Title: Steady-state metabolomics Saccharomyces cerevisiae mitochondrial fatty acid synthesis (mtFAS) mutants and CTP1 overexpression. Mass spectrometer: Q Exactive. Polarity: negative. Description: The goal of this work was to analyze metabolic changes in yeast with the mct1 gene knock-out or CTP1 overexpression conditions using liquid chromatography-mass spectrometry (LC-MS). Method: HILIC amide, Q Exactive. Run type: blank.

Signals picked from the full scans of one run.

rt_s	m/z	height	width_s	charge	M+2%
210	238.085	2.6e6	3	-	-
210	131.062	2.5e6	28	-	-
210	269.115	2.4e6	2	-	-
210	305.127	2.4e6	3	-	-
210	279.111	2.3e6	2	-	-
210	293.127	2.2e6	3	-	-
210	291.111	2.1e6	4	-	-
210	280.131	2.1e6	5	-	-
210	199.099	2.0e6	8	-	-
210	265.121	2.0e6	1	-	-
210	188.083	1.8e6	22	-	-
210	268.131	1.7e6	2	-	-
210	303.111	1.6e6	2	-	-
210	238.073	1.6e6	3	-	-
210	256.095	1.4e6	4	-	-
210	244.120	1.3e6	8	-	-
210	307.106	1.3e6	4	-	-
210	332.138	1.3e6	3	-	-
210	309.121	1.3e6	2	-	-
210	318.122	1.3e6	1	-	-
210	229.121	1.2e6	6	-	-
210	331.142	1.2e6	3	-	-
210	297.110	1.2e6	6	-	-
210	283.131	1.2e6	4	-	-
210	201.097	1.1e6	7	-	-
210	267.111	1.1e6	4	-	-
210	270.099	1.1e6	6	-	-
210	304.131	1.1e6	2	-	-
210	220.063	1.0e6	4	-	-
210	312.121	1.0e6	3	-	-
210	358.153	9.6e5	2	-	-
210	281.127	9.4e5	8	-	-
210	253.121	2.6e6	2	-	-
210	226.085	1.8e6	5	-	-
210	292.131	1.7e6	5	-	-
210	290.116	1.7e6	2	-	-
210	133.056	1.3e6	11	-	-
210	172.088	1.3e6	12	-	-
210	277.120	1.1e6	5	-	-
210	163.026	1.0e6	6	-	-
210	255.136	9.1e5	3	-	-
210	243.089	9.1e5	9	-	-
210	298.142	8.9e5	5	-	-
210	320.126	8.7e5	7	-	-
212	254.116	2.5e6	1	-	-
212	226.110	2.4e6	8	-	-
212	202.110	1.9e6	2	-	-
212	110.073	1.8e6	2	-	-
212	254.105	1.8e6	2	-	-
212	307.142	1.6e6	1	-	-
212	242.116	1.3e6	5	-	-
212	306.111	1.1e6	8	-	-
212	234.079	1.0e6	4	-	-
212	189.090	1.0e6	6	-	-
212	265.095	9.1e5	8	-	-
212	165.067	9.0e5	16	-	-
212	267.136	9.0e5	3	-	-
212	136.892	4.0e6	3	-	-
212	135.971	9.4e5	6	-	-
213	106.045	4.0e6	2	-	-
213	106.038	3.1e6	2	-	-
213	106.037	2.6e6	1	-	-
213	97.005	2.1e6	4	-	-
213	121.056	1.1e6	5	-	-
214	106.049	9.3e5	3	-	-
215	131.041	2.2e6	7	-	-
215	106.046	1.7e6	6	-	-
215	106.037	1.4e6	2	-	-
215	112.986	1.2e6	4	-	-
216	106.045	3.6e6	4	-	-
216	106.037	3.1e6	2	-	-
216	91.034	2.7e6	5	-	-
216	121.056	1.3e6	6	-	-
216	118.045	9.4e5	13	-	-
217	90.013	1.4e6	29	-	-
217	145.040	9.0e5	3	-	-
217	323.137	1.3e6	2	-	-
217	330.122	1.1e6	3	-	-
217	344.137	1.1e6	7	-	-
217	347.137	1.1e6	2	-	-
217	335.137	1.0e6	3	-	-
217	297.110	9.1e5	4	-	-
220	148.063	3.7e6	16	-	-
220	151.099	1.9e6	2	-	-
220	173.058	1.7e6	3	-	-
220	188.066	1.2e6	2	-	-
220	106.049	1.0e6	6	-	-
220	147.076	9.8e5	6	-	-
220	151.026	9.6e5	10	-	-
220	212.069	9.6e5	15	-	-
220	225.053	9.2e5	4	-	-
220	254.079	1.0e6	8	-	-
220	333.122	9.3e5	4	-	-
220	162.087	9.0e5	7	-	-
220	260.115	8.7e5	6	-	-
220	261.089	8.7e5	13	-	-
220	124.015	3.2e6	1	-	-
220	101.000	1.9e6	2	-	-
220	114.010	1.1e6	14	-	-
220	142.016	1.1e6	13	-	-
220	107.013	9.9e5	5	-	-
222	279.111	2.6e6	1	-	-
222	293.127	2.1e6	1	-	-
222	186.086	1.5e6	1	-	-
222	269.079	1.4e6	8	-	-
222	251.069	1.3e6	4	-	-
222	245.079	1.2e6	5	-	-
222	190.110	1.0e6	9	-	-
222	273.110	1.0e6	6	-	-
222	203.069	1.0e6	8	-	-
222	295.106	9.2e5	1	-	-
222	312.121	9.0e5	4	-	-
222	299.126	9.0e5	3	-	-
222	240.108	8.8e5	4	-	-
222	134.044	8.8e5	3	-	-
222	120.033	8.8e5	17	-	-
223	136.056	8.9e5	4	-	-
223	131.041	2.2e6	4	-	-
223	92.029	1.1e6	15	-	-
223	106.038	3.7e6	1	-	-
223	138.031	2.1e6	16	-	-
223	106.046	1.7e6	4	-	-
224	81.046	2.7e6	1	-	-
224	80.002	1.4e6	5	-	-
224	158.060	9.6e5	24	-	-
224	108.040	3.2e6	4	-	-
224	131.041	2.6e6	4	-	-
225	81.046	3.8e6	1	-	-
225	216.053	1.6e6	9	-	-
225	164.066	1.5e6	6	-	-
225	134.040	1.5e6	6	-	-
225	202.110	1.5e6	3	-	-
225	162.042	1.1e6	14	-	-
225	277.095	1.0e6	4	-	-
225	203.069	1.0e6	4	-	-
225	161.036	9.5e5	2	-	-
225	192.042	9.3e5	6	-	-
225	201.053	9.1e5	10	-	-
225	152.083	8.8e5	14	-	-
225	165.067	8.8e5	2	-	-
225	168.057	8.7e5	12	-	-
225	106.038	2.6e6	1	-	-
226	112.986	9.1e5	11	-	-
227	297.110	9.2e5	5	-	-
227	121.056	1.3e6	4	-	-
228	134.047	8.8e5	9	-	-
228	254.116	2.0e6	1	-	-
228	229.121	9.2e5	3	-	-
228	333.122	8.7e5	1	-	-
230	118.045	9.7e5	4	-	-
233	106.037	2.1e6	2	-	-
233	136.892	2.3e6	1	-	-
233	94.005	1.9e6	2	-	-
233	194.057	9.2e5	2	-	-
235	121.028	4.0e6	3	-	-
235	124.015	2.6e6	2	-	-
235	145.016	2.5e6	2	-	-
235	136.015	1.8e6	12	-	-
235	106.046	1.7e6	4	-	-
235	101.000	1.6e6	2	-	-
235	142.016	1.5e6	1	-	-
235	103.018	1.5e6	3	-	-
235	109.005	1.2e6	7	-	-
235	90.013	1.2e6	2	-	-
235	134.000	1.1e6	1	-	-
235	157.016	1.1e6	1	-	-
235	160.015	1.1e6	6	-	-
235	80.002	1.1e6	2	-	-
235	184.027	9.2e5	2	-	-
235	144.032	8.9e5	7	-	-
235	169.040	8.8e5	5	-	-
236	106.045	4.0e6	4	-	-
236	97.005	2.6e6	2	-	-
236	108.034	1.1e6	2	-	-
236	147.040	1.2e6	2	-	-
236	145.040	1.0e6	11	-	-
237	283.264	1.3e6	7	-	-
237	136.892	3.0e6	2	-	-
237	81.046	3.3e6	15	-	-
237	112.986	9.2e5	2	-	-
237	137.083	9.1e5	2	-	-
238	132.061	1.8e6	1	-	-
239	164.058	9.0e5	5	-	-
239	97.005	3.0e6	3	-	-
239	121.028	4.1e6	1	-	-
239	135.031	3.6e6	9	-	-
239	108.040	3.3e6	3	-	-
239	123.020	2.9e6	29	-	-
239	130.029	1.6e6	5	-	-
239	133.056	1.5e6	8	-	-
239	90.013	1.2e6	7	-	-
239	92.029	1.1e6	10	-	-
240	134.895	1.0e6	2	-	-
241	112.986	9.5e5	3	-	-
241	124.015	2.5e6	2	-	-
241	101.000	2.0e6	4	-	-
241	145.016	1.7e6	3	-	-
241	106.038	4.0e6	1	-	-
241	118.005	2.9e6	3	-	-
241	133.016	1.7e6	2	-	-
